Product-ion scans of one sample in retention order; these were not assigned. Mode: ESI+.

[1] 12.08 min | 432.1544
432.1539 100
213.0470 53
266.0734 50
323.1425 9
297.1432 4
241.0775 4
267.0760 3
214.0503 3
174.1265 2
224.0374 2
239.0533 2
298.1469 2

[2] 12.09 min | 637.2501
432.1544 100
433.1573 22
266.0734 20
297.1405 16
323.1436 7
434.1532 6
298.1455 3

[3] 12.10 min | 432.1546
432.1553 100
213.0471 66
266.0739 61
323.1456 10
267.0770 8
174.1277 6
297.1413 6
240.0707 5
214.0539 5
239.0499 4
224.0405 3
241.0773 3
418.2038 3
215.0479 3

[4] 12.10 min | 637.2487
432.1534 100
433.1566 21
266.0728 16
297.1402 14
323.1420 5
434.1536 4

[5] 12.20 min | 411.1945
206.0983 100
236.0576 43
124.0208 28
172.1141 19
207.1015 10
116.0521 6
237.0604 4
238.0532 3
173.1186 3

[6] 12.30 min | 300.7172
214.1574 100
300.7178 11
174.1263 11
158.0940 6
198.1269 5
215.1597 5
144.0807 4
191.1184 3

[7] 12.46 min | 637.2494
432.1541 100
315.0807 35
433.1571 24
347.0531 10
348.0598 7
434.1533 6
241.0784 5
316.0840 5
317.0957 3

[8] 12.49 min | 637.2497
432.1536 100
315.0806 36
433.1571 22
347.0530 11
348.0587 7
434.1534 6
241.0786 5
316.0844 4
317.0952 3

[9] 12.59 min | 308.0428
285.0255 100
204.0862 42
287.0250 25
286.0253 8
255.9878 7
172.1145 6
170.0987 5
180.0445 5
139.9212 5
57.0703 5
242.9809 5
205.0898 3
234.0365 3
295.0235 3

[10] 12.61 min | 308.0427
285.0262 100
204.0861 43
287.0241 38
180.0455 15
255.9862 9
139.9231 8
242.9803 6
170.0976 6
208.0761 5
148.0247 5
286.0259 4
86.0046 4
195.9893 4
89.9405 4

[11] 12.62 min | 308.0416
285.0259 100
204.0873 40
287.0239 28
286.0272 8
86.0065 7
255.9873 7
267.0163 7
139.9232 5
116.0519 5
180.0429 5
126.1262 4
257.9874 4
108.9185 4
162.0425 4

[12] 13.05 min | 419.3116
419.3117 100
149.0227 15
79.0205 5

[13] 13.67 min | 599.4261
599.4266 100
321.2406 5

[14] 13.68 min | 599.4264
599.4262 100
321.2434 3
203.0518 2

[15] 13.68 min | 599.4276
599.4255 100

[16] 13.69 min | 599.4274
599.4244 100
203.0491 2

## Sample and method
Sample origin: Streptomyces sp. BRA-346
Acquired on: ESI-qQTOF Impact II
Treatment: no elicitor
Method: positive mode UPLC-MS/MS
Extract: ethyl acetate crude extract
Data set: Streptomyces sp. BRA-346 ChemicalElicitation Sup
